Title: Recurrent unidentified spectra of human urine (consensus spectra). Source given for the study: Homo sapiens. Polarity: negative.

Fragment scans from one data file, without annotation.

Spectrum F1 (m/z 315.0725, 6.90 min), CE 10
mz	rel_int
153.0190	1
224.9019	1
315.0721	100

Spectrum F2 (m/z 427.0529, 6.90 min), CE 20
mz	rel_int
96.9591	78
113.0233	4
175.0239	2
291.1083	2
307.1029	100
308.1063	11
329.0849	32
330.0882	4
391.0963	2
427.0523	48

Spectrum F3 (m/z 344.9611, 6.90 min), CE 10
mz	rel_int
113.0243	1
175.0248	1
344.9601	100

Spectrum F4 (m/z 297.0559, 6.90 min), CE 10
mz	rel_int
253.1196	1
297.0553	100

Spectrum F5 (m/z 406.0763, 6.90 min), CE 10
mz	rel_int
338.0881	12
360.0701	100
361.0736	7
406.0757	31

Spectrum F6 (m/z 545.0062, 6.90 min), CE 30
mz	rel_int
181.0506	6
261.0077	100
282.9897	3

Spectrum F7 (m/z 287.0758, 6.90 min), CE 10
mz	rel_int
287.0242	3
287.0751	100
287.1503	3
287.1976	1

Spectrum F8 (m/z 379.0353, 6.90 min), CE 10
mz	rel_int
203.0020	39
299.0775	4
379.0344	100

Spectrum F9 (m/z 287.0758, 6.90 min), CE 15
mz	rel_int
141.0169	2
185.0432	2
207.0859	1
287.0751	100

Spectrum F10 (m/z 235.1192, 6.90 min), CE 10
mz	rel_int
105.0379	1
145.9307	2
166.9243	1
235.1188	100

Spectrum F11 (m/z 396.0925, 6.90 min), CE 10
mz	rel_int
282.9896	1
360.0704	2
396.0915	100

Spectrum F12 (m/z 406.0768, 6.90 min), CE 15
mz	rel_int
113.0243	3
175.0247	3
338.0296	4
338.0614	3
338.0883	20
360.0704	100

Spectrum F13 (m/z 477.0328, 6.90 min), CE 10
mz	rel_int
96.9595	5
216.9084	1
357.0817	4
379.0641	4
419.1579	1
477.0315	100

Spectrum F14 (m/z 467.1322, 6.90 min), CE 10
mz	rel_int
113.0243	3
175.0248	2
400.0005	1
421.0089	2
422.0409	3
467.1313	100

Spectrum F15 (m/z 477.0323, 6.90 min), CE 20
mz	rel_int
96.9590	63
113.0231	5
175.0238	3
227.9986	2
357.0819	100
358.0850	12
379.0636	53
380.0673	6
419.1562	6
441.9324	3
477.0315	63

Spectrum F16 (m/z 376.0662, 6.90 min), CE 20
mz	rel_int
113.0242	2
135.0061	1
175.0246	1
178.0509	2
197.0066	1
200.0327	2
246.9961	1
286.0070	1
301.0568	2
316.0439	1
330.0333	2
348.0704	1
358.0543	1
376.0652	100

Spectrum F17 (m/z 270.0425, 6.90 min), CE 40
mz	rel_int
84.0454	3
102.9858	10
140.9991	100
184.0050	6
190.0510	3

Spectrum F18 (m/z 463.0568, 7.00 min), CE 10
mz	rel_int
287.0233	20
383.0989	1
416.9820	1
463.0555	100

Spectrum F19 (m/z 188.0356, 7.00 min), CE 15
mz	rel_int
144.0454	100
188.0355	18

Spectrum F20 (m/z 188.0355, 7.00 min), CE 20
mz	rel_int
144.0454	100
188.0355	3

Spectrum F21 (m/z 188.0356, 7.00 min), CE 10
mz	rel_int
144.0454	100
188.0354	83

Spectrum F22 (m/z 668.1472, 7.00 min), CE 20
mz	rel_int
85.0278	2
113.0229	22
167.0335	12
175.0233	13
193.0340	5
324.0714	100
325.0747	10
343.0659	39
344.0694	4
365.0478	5

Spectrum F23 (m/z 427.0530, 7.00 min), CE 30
mz	rel_int
75.0076	3
85.0284	3
96.9591	100
113.0234	11
131.0704	4
175.0237	3
291.1079	3
307.1029	84
308.1063	9
329.0849	24
330.0881	3

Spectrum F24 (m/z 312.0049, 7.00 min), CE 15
mz	rel_int
182.0458	4
265.9986	100
312.0037	21

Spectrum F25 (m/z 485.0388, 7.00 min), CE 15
mz	rel_int
287.0232	1
309.0055	1
405.0809	2
439.0244	1
485.0375	100

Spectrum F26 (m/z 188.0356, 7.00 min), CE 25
mz	rel_int
144.0454	100

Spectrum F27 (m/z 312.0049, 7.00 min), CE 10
mz	rel_int
265.9986	74
312.0040	100

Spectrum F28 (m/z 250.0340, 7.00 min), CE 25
mz	rel_int
81.0344	5
93.0345	3
131.0461	3
138.0559	10
182.0459	100

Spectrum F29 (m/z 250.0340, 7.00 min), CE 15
mz	rel_int
131.0461	2
182.0459	100
250.0332	2

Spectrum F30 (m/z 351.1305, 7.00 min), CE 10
mz	rel_int
113.0238	1
262.0033	1
282.9897	1
351.1297	100

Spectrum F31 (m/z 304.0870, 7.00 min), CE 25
mz	rel_int
63.9623	9
73.9830	6
113.0429	9
115.0096	50
116.0174	15
117.9729	7
143.0713	100
146.9611	30
152.1080	8
160.0073	11
174.9561	88
175.0434	17
177.0101	100
224.0388	16
224.0654	8
225.0770	7
257.9666	18
304.0863	25

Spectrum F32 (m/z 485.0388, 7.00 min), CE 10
mz	rel_int
439.0247	1
485.0374	100

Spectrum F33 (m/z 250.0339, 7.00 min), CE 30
mz	rel_int
81.0344	21
93.0344	20
94.0378	15
100.0038	3
113.0355	4
131.0461	6
132.0493	3
138.0559	23
168.0384	3
182.0458	100

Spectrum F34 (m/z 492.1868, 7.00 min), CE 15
mz	rel_int
424.1980	100
446.1801	8
492.1855	45

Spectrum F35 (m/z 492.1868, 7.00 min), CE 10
mz	rel_int
424.1980	33
446.1800	3
492.1854	100

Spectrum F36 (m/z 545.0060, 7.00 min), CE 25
mz	rel_int
261.0077	100
282.9898	3

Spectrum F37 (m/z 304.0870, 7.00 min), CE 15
mz	rel_int
113.0427	2
115.0096	6
116.0174	5
128.0352	4
133.0201	5
143.0712	100
160.0073	20
174.9560	51
175.0434	10
177.0101	88
178.0181	5
224.0387	4
257.9666	6
304.0864	41

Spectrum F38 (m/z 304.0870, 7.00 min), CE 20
mz	rel_int
63.9622	3
113.0429	5
115.0096	17
116.0175	10
117.9728	3
128.0351	4
133.0202	5
143.0713	88
146.9611	5
152.1079	4
160.0073	14
174.9561	66
175.0434	17
177.0101	100
178.0181	4
224.0388	11
257.9666	6
304.0864	27

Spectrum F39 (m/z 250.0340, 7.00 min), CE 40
mz	rel_int
65.0394	4
81.0344	100
82.0297	8
92.0266	6
93.0344	69
94.0378	52
95.0389	4
96.0452	5
100.0038	5
109.0293	5
113.0355	7
114.0194	4
131.0460	4
138.0559	29
148.0483	4
168.0383	5
182.0458	35
206.0205	10

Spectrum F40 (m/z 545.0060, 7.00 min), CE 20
mz	rel_int
261.0077	100
282.9897	2
545.0045	3

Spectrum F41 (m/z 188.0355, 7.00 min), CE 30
mz	rel_int
144.0453	100

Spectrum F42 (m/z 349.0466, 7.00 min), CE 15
mz	rel_int
202.9874	1
269.0666	1
302.9814	1
303.0403	1
349.0453	100

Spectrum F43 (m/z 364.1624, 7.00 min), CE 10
mz	rel_int
249.0618	2
319.9415	1
364.1616	100

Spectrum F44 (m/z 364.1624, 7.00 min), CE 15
mz	rel_int
113.0241	1
249.0618	16
296.9880	1
297.0293	1
317.9256	1
319.9409	2
364.1617	100

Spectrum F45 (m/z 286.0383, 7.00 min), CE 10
mz	rel_int
206.0823	1
286.0378	100

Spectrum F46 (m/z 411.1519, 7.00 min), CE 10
mz	rel_int
113.0239	1
175.0245	1
343.0132	1
350.9774	1
365.0175	1
365.9681	1
411.1513	100

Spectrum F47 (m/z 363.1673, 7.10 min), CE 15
mz	rel_int
113.0243	1
363.1663	100

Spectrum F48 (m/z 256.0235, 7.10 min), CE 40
mz	rel_int
144.0454	100

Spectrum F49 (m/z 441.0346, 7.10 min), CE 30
mz	rel_int
96.9591	100
113.0234	5
167.0340	4
267.0980	4
398.1675	8

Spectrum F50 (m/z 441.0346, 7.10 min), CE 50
mz	rel_int
79.9563	3
96.9590	100
152.0105	2
158.8456	2
167.0340	2

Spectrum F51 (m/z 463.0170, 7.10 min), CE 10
mz	rel_int
96.9594	3
286.9838	8
294.9736	3
343.0667	2
365.0486	1
416.9902	2
445.1360	3
463.0165	100

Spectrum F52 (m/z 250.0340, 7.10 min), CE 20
mz	rel_int
131.0461	3
138.0559	4
182.0458	100

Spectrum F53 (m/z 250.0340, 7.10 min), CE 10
mz	rel_int
182.0459	100
250.0335	22

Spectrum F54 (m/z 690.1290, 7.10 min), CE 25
mz	rel_int
113.0229	5
167.0334	3
328.0428	6
343.0662	2
346.0533	100
347.0566	9
365.0479	27
366.0512	3

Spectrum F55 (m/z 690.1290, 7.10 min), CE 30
mz	rel_int
113.0228	6
154.9947	4
167.0335	4
224.0316	4
321.0581	7
328.0428	9
346.0534	100
347.0568	10
365.0479	27
366.0516	3

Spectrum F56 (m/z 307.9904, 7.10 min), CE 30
mz	rel_int
121.9910	3
138.9852	3
141.0008	100
142.0044	5
220.9579	7
228.0331	3

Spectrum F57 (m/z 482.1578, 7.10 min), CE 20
mz	rel_int
113.0243	6
175.0247	3
424.1979	75
446.1799	2
482.1565	100

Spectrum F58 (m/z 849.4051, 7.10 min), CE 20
mz	rel_int
113.0243	4
175.0246	2
424.1979	100

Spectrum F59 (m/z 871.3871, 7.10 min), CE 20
mz	rel_int
113.0243	7
175.0248	3
424.1979	100

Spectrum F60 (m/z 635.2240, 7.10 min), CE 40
mz	rel_int
85.0294	3
113.0243	7
144.0454	100
188.0353	48
248.1658	6

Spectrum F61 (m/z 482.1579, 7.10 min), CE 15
mz	rel_int
188.0349	1
424.1980	13
446.1800	1
482.1566	100

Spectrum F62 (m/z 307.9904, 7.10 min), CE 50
mz	rel_int
141.0008	100
142.0044	5

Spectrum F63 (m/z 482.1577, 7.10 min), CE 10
mz	rel_int
424.1975	1
482.1566	100

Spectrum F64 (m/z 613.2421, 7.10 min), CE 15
mz	rel_int
144.0453	3
188.0353	100
424.1979	55

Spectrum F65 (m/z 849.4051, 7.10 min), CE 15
mz	rel_int
424.1980	100

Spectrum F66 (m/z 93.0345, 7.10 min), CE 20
mz	rel_int
65.0395	1
93.0344	100

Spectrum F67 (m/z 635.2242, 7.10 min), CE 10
mz	rel_int
188.0353	14
424.1984	1
635.2225	100

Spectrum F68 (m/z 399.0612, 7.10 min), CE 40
mz	rel_int
113.0243	2
144.0454	100
188.0353	13

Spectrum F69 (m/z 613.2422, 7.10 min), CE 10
mz	rel_int
188.0353	100
424.1979	63

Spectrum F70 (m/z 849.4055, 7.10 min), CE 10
mz	rel_int
424.1980	100

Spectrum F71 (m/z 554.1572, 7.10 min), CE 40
mz	rel_int
118.9662	5
140.9869	3
142.9662	28
144.0453	2
144.9818	2
156.9818	13
168.9819	28
170.9612	17
170.9976	3
174.9560	13
184.9769	4
196.9769	100
198.9563	4
200.9718	11
214.9876	2
216.0277	2
258.9775	9
462.1448	6

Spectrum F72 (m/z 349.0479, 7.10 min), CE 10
mz	rel_int
96.9592	1
162.0222	1
198.0226	3
201.9939	1
220.0046	24
221.0081	2
252.0177	1
280.8370	1
280.9750	2
282.0474	10
304.8694	1
320.7763	1
321.8718	1
349.0475	100

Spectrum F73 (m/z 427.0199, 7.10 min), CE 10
mz	rel_int
96.9593	3
298.9348	1
336.8794	2
358.1020	1
359.8713	1
381.0146	2
381.9724	3
388.9371	1
427.0196	100

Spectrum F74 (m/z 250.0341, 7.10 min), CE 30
mz	rel_int
81.0345	19
100.0039	3
113.0355	2
131.0461	4
138.0560	24
168.0383	3
182.0459	100
